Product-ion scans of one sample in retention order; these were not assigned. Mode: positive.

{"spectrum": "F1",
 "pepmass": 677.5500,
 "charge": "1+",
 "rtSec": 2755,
 "productMz": [184.1588, 185.1105, 186.0796, 658.7674, 659.7480],
 "i": [100, 26, 10, 6, 10]}

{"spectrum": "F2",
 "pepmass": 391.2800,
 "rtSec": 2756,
 "productMz": [113.1093, 123.1557, 149.0911, 149.8281, 167.0856, 251.1297, 261.2339, 279.2470, 279.9830],
 "i": [35, 5, 100, 5, 19, 4, 21, 87, 4]}

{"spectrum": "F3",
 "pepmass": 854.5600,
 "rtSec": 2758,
 "productMz": [287.0596, 288.2491, 549.6257, 669.7775, 743.0278, 794.7736, 795.9762, 836.8628, 837.8970],
 "i": [12, 5, 100, 11, 5, 6, 4, 18, 16]}

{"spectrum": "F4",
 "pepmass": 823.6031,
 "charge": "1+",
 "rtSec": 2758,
 "productMz": [123.1168, 202.1072, 283.2629, 284.1854, 340.3208, 366.3364, 402.2120, 623.4986, 823.6034],
 "i": [14, 10, 5, 20, 100, 6, 10, 36, 43]}

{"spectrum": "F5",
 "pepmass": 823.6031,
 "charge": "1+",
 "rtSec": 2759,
 "productMz": [284.3250, 402.3761, 567.5845, 583.6730, 623.7270, 705.8015, 723.8224],
 "i": [15, 17, 7, 4, 100, 17, 16]}

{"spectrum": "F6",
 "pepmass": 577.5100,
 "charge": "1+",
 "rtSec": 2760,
 "productMz": [121.1210, 135.1627, 136.1315, 137.1740, 138.1512, 153.1671, 164.1815, 239.1977, 249.2967, 484.6676, 502.7026, 503.6689, 520.6785, 521.6901, 558.6974, 559.7420],
 "i": [23, 51, 25, 23, 8, 9, 16, 29, 9, 10, 100, 31, 19, 14, 23, 89]}

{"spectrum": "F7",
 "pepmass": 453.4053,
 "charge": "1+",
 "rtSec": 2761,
 "productMz": [96.1147, 169.1835, 368.7095, 381.1017, 397.4393, 407.7736, 436.5275],
 "i": [91, 5, 4, 32, 100, 5, 14]}

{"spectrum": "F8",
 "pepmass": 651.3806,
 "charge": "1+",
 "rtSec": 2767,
 "productMz": [121.0647, 149.0959, 177.0908, 251.0466, 307.1090, 363.1714],
 "i": [48, 100, 10, 6, 17, 19]}

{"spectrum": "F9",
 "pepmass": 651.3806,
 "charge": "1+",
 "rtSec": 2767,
 "productMz": [149.1040, 177.1105, 363.2820, 419.3427, 445.3624, 475.3847, 595.4537, 596.0906],
 "i": [5, 12, 17, 52, 14, 44, 100, 5]}

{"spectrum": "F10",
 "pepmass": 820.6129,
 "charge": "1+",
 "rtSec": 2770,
 "productMz": [227.2347, 227.9232, 255.3200, 802.9355, 803.7874],
 "i": [68, 7, 100, 5, 37]}

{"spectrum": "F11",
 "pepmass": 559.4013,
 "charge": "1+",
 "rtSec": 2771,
 "productMz": [447.2545, 459.5097, 499.6086, 502.7444, 503.5545, 513.6061, 514.5826, 523.5234, 540.6491, 541.6024, 542.4522],
 "i": [8, 8, 4, 64, 27, 10, 11, 9, 30, 100, 28]}

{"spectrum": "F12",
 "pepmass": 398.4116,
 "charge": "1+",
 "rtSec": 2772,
 "productMz": [299.3544, 342.3865, 343.1795, 351.8336, 369.3253, 379.7577],
 "i": [6, 100, 4, 4, 5, 8]}

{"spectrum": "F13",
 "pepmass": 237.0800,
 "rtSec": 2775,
 "productMz": [116.9680, 134.9784, 195.0359, 237.0831],
 "i": [92, 10, 100, 6]}

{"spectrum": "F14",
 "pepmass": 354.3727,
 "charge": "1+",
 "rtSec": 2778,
 "productMz": [103.1054, 175.1021, 175.8833, 267.0013, 336.3418, 337.3739],
 "i": [100, 58, 5, 6, 28, 39]}

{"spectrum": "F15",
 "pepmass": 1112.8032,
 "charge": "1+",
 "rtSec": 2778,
 "productMz": [227.2003, 255.2314, 283.2628],
 "i": [98, 36, 100]}

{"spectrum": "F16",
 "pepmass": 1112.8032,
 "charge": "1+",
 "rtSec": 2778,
 "productMz": [227.2285, 255.2664, 283.3244, 284.0565, 1096.1046],
 "i": [20, 23, 100, 8, 20]}

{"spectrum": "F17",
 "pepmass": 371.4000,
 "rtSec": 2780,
 "productMz": [116.9679, 171.1125, 195.0359, 268.9497],
 "i": [43, 4, 100, 8]}

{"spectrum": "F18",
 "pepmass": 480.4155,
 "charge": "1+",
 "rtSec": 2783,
 "productMz": [125.1631, 140.1702, 210.2192, 211.2208, 383.4393, 423.4780, 424.4645, 434.4745, 443.6948, 463.5310],
 "i": [6, 98, 7, 8, 10, 44, 38, 100, 8, 53]}

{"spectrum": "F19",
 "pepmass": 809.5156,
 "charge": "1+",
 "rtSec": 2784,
 "productMz": [184.2161, 329.3980, 468.5644, 471.3436, 474.4929, 479.4648, 496.8423, 549.7817, 601.8793, 623.7682, 624.7616, 626.7431, 635.7476, 637.7820, 648.9622, 654.6841, 667.8802, 668.8765, 674.3672, 697.9567, 698.8784, 706.8007, 711.9441, 715.8291, 724.8734, 734.0718, 749.8903, 750.8658, 751.9420, 759.9485, 764.8761, 765.8976, 775.8118, 777.8652, 791.8289, 792.8428],
 "i": [42, 8, 7, 7, 8, 7, 17, 9, 7, 13, 59, 14, 7, 12, 10, 8, 13, 53, 8, 24, 19, 9, 12, 7, 67, 10, 20, 52, 19, 10, 10, 7, 10, 22, 100, 10]}

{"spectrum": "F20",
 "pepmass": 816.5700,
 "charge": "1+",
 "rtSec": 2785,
 "productMz": [184.1655, 283.2928, 311.3892, 461.3268, 463.3759, 479.4369, 493.5156, 599.7075, 631.7706, 632.7537, 654.8215, 697.8019, 702.7561, 703.9868, 704.7593, 724.3246, 731.7401, 742.7085, 758.0480, 758.9172, 759.7932, 780.7887, 782.7340, 798.8147, 799.8715],
 "i": [17, 6, 4, 31, 43, 7, 6, 5, 100, 4, 9, 19, 5, 4, 10, 4, 7, 6, 11, 9, 7, 6, 9, 71, 25]}

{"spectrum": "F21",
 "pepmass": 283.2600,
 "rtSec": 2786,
 "productMz": [89.1196, 133.1493, 177.1901, 213.1556, 223.2786, 227.2893, 241.2810, 247.2869, 255.2594, 265.2741, 266.3320],
 "i": [4, 10, 13, 5, 14, 11, 10, 25, 5, 100, 31]}

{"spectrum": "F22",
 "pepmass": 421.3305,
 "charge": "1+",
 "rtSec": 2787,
 "productMz": [109.1028, 125.1587, 139.0973, 179.2280, 193.2303, 205.2347, 253.2708, 376.4371, 404.3856],
 "i": [39, 23, 14, 28, 36, 16, 32, 84, 100]}

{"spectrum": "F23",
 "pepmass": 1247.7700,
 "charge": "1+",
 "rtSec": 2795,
 "productMz": [448.2799, 482.5798, 514.7133, 585.2536, 637.3303, 691.6133, 712.4803, 730.4023, 744.7711, 768.8540, 805.7166, 835.6423, 865.8076, 882.8802, 883.7441, 888.5667, 891.7120, 903.2035, 923.9537, 959.9417, 1029.9739, 1042.9801, 1044.0117, 1044.9341, 1074.0507, 1085.5303, 1094.1781, 1098.1516, 1131.2648, 1135.3268, 1136.1411, 1172.3180, 1197.9935, 1212.1586, 1214.1405, 1230.0353],
 "i": [5, 9, 8, 15, 11, 14, 16, 11, 6, 11, 7, 13, 12, 46, 20, 8, 6, 12, 7, 13, 12, 9, 14, 100, 9, 24, 5, 6, 5, 10, 9, 5, 5, 6, 5, 9]}

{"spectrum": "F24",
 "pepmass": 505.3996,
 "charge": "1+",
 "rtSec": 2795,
 "productMz": [393.4708, 448.4542, 449.4567, 450.4112, 460.5170, 469.6743, 486.7899, 488.5460, 497.1093],
 "i": [4, 30, 100, 5, 4, 14, 7, 15, 4]}

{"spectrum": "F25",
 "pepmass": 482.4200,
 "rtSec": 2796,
 "productMz": [435.6572, 447.5475, 464.7822, 465.5420, 466.2940],
 "i": [4, 5, 24, 100, 4]}

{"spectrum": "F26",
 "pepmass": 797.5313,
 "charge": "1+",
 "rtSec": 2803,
 "productMz": [103.0383, 120.9660, 121.1026, 133.0858, 184.0729, 195.0028, 227.1980, 305.9803, 309.2776, 313.3908, 337.2725, 338.2765, 339.2878, 340.2930, 341.2941, 341.4167, 359.2528, 360.2591, 361.2616, 363.2757, 366.3048, 431.2136, 432.2211, 457.2321, 458.2356, 459.2408, 460.2518, 461.2536, 486.2672, 531.5305, 587.1953, 614.4830, 625.5197, 706.3354, 736.4628, 791.5670],
 "i": [7, 100, 7, 7, 55, 19, 10, 80, 17, 6, 50, 60, 68, 78, 46, 7, 18, 12, 12, 9, 7, 12, 15, 47, 92, 92, 52, 45, 15, 6, 7, 12, 21, 7, 8, 7]}

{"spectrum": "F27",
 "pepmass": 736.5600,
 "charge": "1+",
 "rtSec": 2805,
 "productMz": [184.0733, 185.0768, 186.0777, 551.4943],
 "i": [100, 13, 6, 15]}

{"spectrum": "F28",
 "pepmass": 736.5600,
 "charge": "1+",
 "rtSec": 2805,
 "productMz": [184.1349, 549.7566, 550.7204, 551.7081, 552.3087, 677.7982, 678.7454, 718.7617, 719.6937],
 "i": [4, 17, 22, 100, 5, 5, 17, 12, 5]}

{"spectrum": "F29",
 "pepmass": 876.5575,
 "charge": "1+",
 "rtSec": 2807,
 "productMz": [481.7125, 519.9532, 545.6372, 547.7749, 575.7845, 577.8698, 614.9441, 615.8765, 650.7654, 669.8802, 682.6887, 689.9948, 692.0615, 696.7281, 698.7773, 731.3593, 746.8048, 765.0583, 774.4187, 778.6869, 783.1772, 784.7897, 789.8595, 791.8136, 795.9565, 801.0677, 805.0586, 817.0101, 818.8461, 842.9506, 845.0466, 846.2667, 857.8883, 858.9443, 859.9316, 867.9802],
 "i": [54, 8, 9, 28, 16, 11, 9, 8, 17, 10, 9, 15, 46, 12, 13, 8, 9, 12, 15, 18, 12, 10, 10, 25, 9, 12, 8, 20, 53, 24, 11, 14, 33, 100, 57, 11]}

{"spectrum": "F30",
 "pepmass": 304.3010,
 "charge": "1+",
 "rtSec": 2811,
 "productMz": [95.0917, 107.0561, 121.1084, 172.1162, 205.0346, 219.2707, 244.2040, 260.3065, 262.2826, 274.9414, 284.8764, 289.1286],
 "i": [34, 27, 89, 27, 100, 26, 58, 24, 70, 94, 18, 64]}

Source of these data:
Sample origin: Homo sapiens
Instrument: LTQ Orbitrap Velos
Study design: Lipidomics of primary human airway epithelial cells infected with icMERS-CoV or mock-infected, sampled over a 0-48 h time course. The study asks how the host lipid profile changes during coronavirus infection.
Sample: material: primary human airway epithelial cells; method: lipidomics LC-MS/MS positive mode, HSS T3 column, LTQ Orbitrap Velos; time: 36 h; treatment: mock infection
Data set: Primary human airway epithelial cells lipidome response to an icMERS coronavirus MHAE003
